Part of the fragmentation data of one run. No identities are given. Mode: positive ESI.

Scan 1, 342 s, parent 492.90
104.76:196
119.67:196
123.02:279
135.01:200
142.97:189
147.00:211
158.99:347
160.39:234
183.92:999
189.02:200
210.98:238
254.00:196
298.62:230
351.99:222
362.93:215
419.88:196
430.88:211
436.83:207

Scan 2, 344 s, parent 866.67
284.01:35
315.41:32
452.80:999
453.80:292
454.80:143
733.02:40

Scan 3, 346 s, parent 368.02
146.44:219
161.01:214
163.37:252
170.96:209
195.88:262
214.91:219
216.87:214
226.95:228
239.22:243
242.85:219
250.77:247
268.04:633
281.65:290
302.65:252
343.63:200
349.03:205
368.02:999
368.06:323

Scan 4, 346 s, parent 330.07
81.10:184
106.00:216
120.94:239
144.67:212
158.99:189
193.93:226
201.68:198
209.48:295
215.72:295
239.99:198
268.04:276
269.05:207
269.08:198
271.06:258
284.07:221
291.05:221
330.07:999
330.12:258

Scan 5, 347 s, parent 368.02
91.46:89
120.00:68
120.97:67
185.76:72
191.44:130
239.74:85
253.14:89
256.96:84
258.07:87
262.70:79
268.04:84
299.66:95
313.64:68
324.03:68
334.66:67
356.57:97
367.96:105
368.01:999

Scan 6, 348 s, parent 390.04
69.52:88
88.49:73
102.01:129
146.00:114
149.01:75
160.33:75
165.82:83
175.37:89
240.07:116
270.19:75
284.06:999
285.06:267
304.70:73
328.05:336
329.06:141
372.04:147
373.06:109
390.04:626

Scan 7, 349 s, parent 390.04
93.87:34
132.00:127
146.00:66
157.42:34
193.01:33
240.08:32
266.07:104
278.64:32
284.06:161
285.06:44
298.07:51
302.06:51
322.61:35
328.05:999
329.06:274
330.06:53
371.70:35
390.04:489

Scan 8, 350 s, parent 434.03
114.01:201
134.97:190
198.92:237
230.17:213
237.26:217
240.45:194
266.07:201
267.26:209
328.06:999
329.07:332
340.97:213
355.57:221
368.46:197
372.05:509
373.05:269
399.53:197
406.31:233
434.03:553

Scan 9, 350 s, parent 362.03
101.97:122
132.00:282
165.94:144
165.97:136
212.07:125
226.77:147
235.25:138
237.30:141
270.06:999
271.07:210
282.06:155
298.30:133
304.94:141
314.05:393
315.06:127
322.97:130
344.03:158
362.03:529

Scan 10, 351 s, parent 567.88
104.02:336
114.94:97
119.94:100
137.87:99
146.86:133
183.93:999
198.81:93
209.93:93
235.35:97
250.93:118
255.02:95
340.79:133
369.84:122
369.94:91
423.92:110
468.99:172
504.83:99
507.99:102

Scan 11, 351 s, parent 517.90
56.55:77
59.53:71
98.91:74
128.95:72
129.42:81
146.86:74
183.92:999
185.92:74
242.85:77
302.90:71
350.90:81
358.98:122
362.83:81
420.89:75
420.93:74
427.49:91
438.89:180
456.87:122

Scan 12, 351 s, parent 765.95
104.02:61
113.37:54
124.47:60
148.81:59
153.46:57
176.60:64
179.03:73
179.76:54
183.92:999
184.93:109
298.90:72
319.44:59
356.83:82
391.87:67
412.94:57
520.74:57
610.25:57
765.95:268

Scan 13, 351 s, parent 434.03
100.59:356
116.72:418
118.99:380
139.93:380
210.92:434
278.94:426
279.69:387
284.07:527
298.28:410
303.88:349
316.60:349
328.06:999
341.92:449
357.06:364
372.04:596
415.53:364
416.77:434
434.03:534

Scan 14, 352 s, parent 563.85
104.02:351
108.99:205
123.61:209
146.86:999
181.10:268
183.93:882
237.85:209
252.99:222
328.79:230
358.96:477
380.93:552
456.63:217
468.99:222
490.93:222
504.82:648
505.83:301
506.83:222
561.80:230

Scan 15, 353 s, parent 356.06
70.55:131
106.01:150
107.00:185
114.00:134
158.87:223
168.99:144
181.79:144
198.90:156
264.81:134
266.74:163
280.15:214
284.67:150
294.68:134
330.64:163
338.07:147
339.07:134
354.05:393
356.06:999

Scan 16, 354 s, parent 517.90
104.03:292
104.99:235
116.98:132
142.82:232
146.86:260
173.42:132
183.92:999
184.92:144
311.01:273
316.07:168
320.91:135
341.04:141
342.77:157
420.90:185
432.56:149
456.87:163
478.83:248
501.93:204

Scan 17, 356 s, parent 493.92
51.90:134
104.98:121
183.92:999
184.93:147
248.00:142
251.86:124
258.86:124
284.63:139
336.61:139
349.58:121
354.03:134
362.90:131
368.56:131
376.57:121
392.03:150
399.57:137
411.60:158
421.52:150

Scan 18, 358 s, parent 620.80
94.04:651
128.95:440
146.86:403
170.98:715
174.84:394
183.93:495
213.00:431
269.01:422
270.01:431
282.79:440
310.94:449
352.93:403
360.98:999
476.59:632
507.87:440
570.72:477
574.74:431
620.83:403

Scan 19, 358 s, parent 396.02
98.01:313
123.01:288
139.01:330
157.96:474
248.91:432
252.06:313
259.00:347
293.66:364
296.85:398
300.71:339
308.92:296
327.60:372
334.88:330
335.05:305
336.05:542
370.71:415
375.87:423
396.03:999

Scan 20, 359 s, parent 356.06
107.00:248
138.96:149
141.91:220
212.75:214
239.92:152
242.06:174
246.92:174
258.71:177
269.69:158
270.65:164
278.80:164
310.05:168
312.08:264
313.08:146
336.06:276
338.07:354
341.25:161
356.07:999

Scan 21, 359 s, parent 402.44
164.89:294
183.92:244
268.93:328
268.98:316
275.41:283
284.94:266
295.93:316
298.85:278
307.36:250
322.63:250
338.08:344
340.33:283
340.90:594
341.91:328
346.68:266
400.05:999
400.89:255
402.45:305

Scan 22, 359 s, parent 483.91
81.72:289
95.01:281
97.03:408
104.02:338
111.04:359
124.90:492
138.03:359
173.37:302
183.92:999
235.94:359
288.00:338
299.02:331
299.06:415
318.89:317
325.69:317
444.47:324
446.48:422
484.02:387

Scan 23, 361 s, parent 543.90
49.31:86
104.02:86
107.52:84
118.99:76
126.96:88
146.86:97
161.93:79
183.92:999
184.93:127
268.99:77
312.20:84
364.92:77
368.17:118
404.53:83
426.81:97
482.87:90
484.85:98
540.83:84

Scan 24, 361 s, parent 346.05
53.76:417
81.38:464
109.92:362
109.98:338
126.90:330
140.95:346
158.99:417
171.90:535
227.87:330
231.77:362
253.69:433
261.75:346
279.87:338
284.06:999
298.07:511
313.95:362
330.65:378
334.88:362

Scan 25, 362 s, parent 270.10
87.96:377
105.96:566
112.92:477
113.29:500
116.84:533
118.83:599
118.99:566
120.85:389
135.88:389
137.91:488
154.96:477
156.85:400
158.06:999
174.81:411
190.82:500
210.76:444
261.77:466
270.09:788

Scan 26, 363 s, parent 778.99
50.54:100
112.17:95
119.15:102
128.26:123
134.94:104
139.02:125
150.67:102
168.52:91
174.90:91
183.93:999
185.93:104
195.91:100
300.93:104
502.69:91
516.58:91
535.55:104
664.31:98
716.11:98

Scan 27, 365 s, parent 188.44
76.02:500
93.84:999
138.95:763
141.84:694
145.37:555
146.96:833
155.96:777
156.46:666
164.85:583
164.96:624
165.45:736
168.88:569
171.96:874
174.83:583
176.94:638
176.98:652
183.86:458
186.88:624

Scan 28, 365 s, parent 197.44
110.69:253
123.25:253
131.91:286
137.96:446
138.85:267
153.96:295
155.95:544
156.46:497
156.84:652
158.84:446
162.96:277
164.95:839
167.94:333
168.04:267
174.83:999
176.84:399
176.89:258
176.94:464

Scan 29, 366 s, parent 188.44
105.87:294
115.92:359
123.90:307
124.89:307
128.96:575
134.95:294
138.46:398
146.95:725
149.96:327
155.40:340
155.96:999
156.44:353
156.46:588
158.94:424
164.95:927
167.94:307
168.91:333
176.94:320

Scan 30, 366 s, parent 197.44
108.98:547
112.90:864
114.00:461
128.91:471
132.85:586
137.50:528
138.85:624
140.85:960
149.95:538
154.42:500
155.95:922
156.84:999
158.84:663
159.45:480
171.95:461
174.84:845
176.84:759
192.84:567

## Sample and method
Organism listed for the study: Bryozoans and Tunicates
Mass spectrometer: maXis
Study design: Benthic interaction samples (mostly bryozoans and tunicates) were collected from ARMS plates in Moorea.
Preparation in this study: Extracted with ethyl acetate and methanol; UPLC-MS/MS on a Bruker maXis qTOF.
Sample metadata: method: UPLC-MS/MS qTOF maXis; setting: ARMS plates, Moorea, Pacific Ocean; extract: ethyl acetate and methanol
Project: Moorea Interactions 2014 UPLC-MS/MS qTOF Maxis
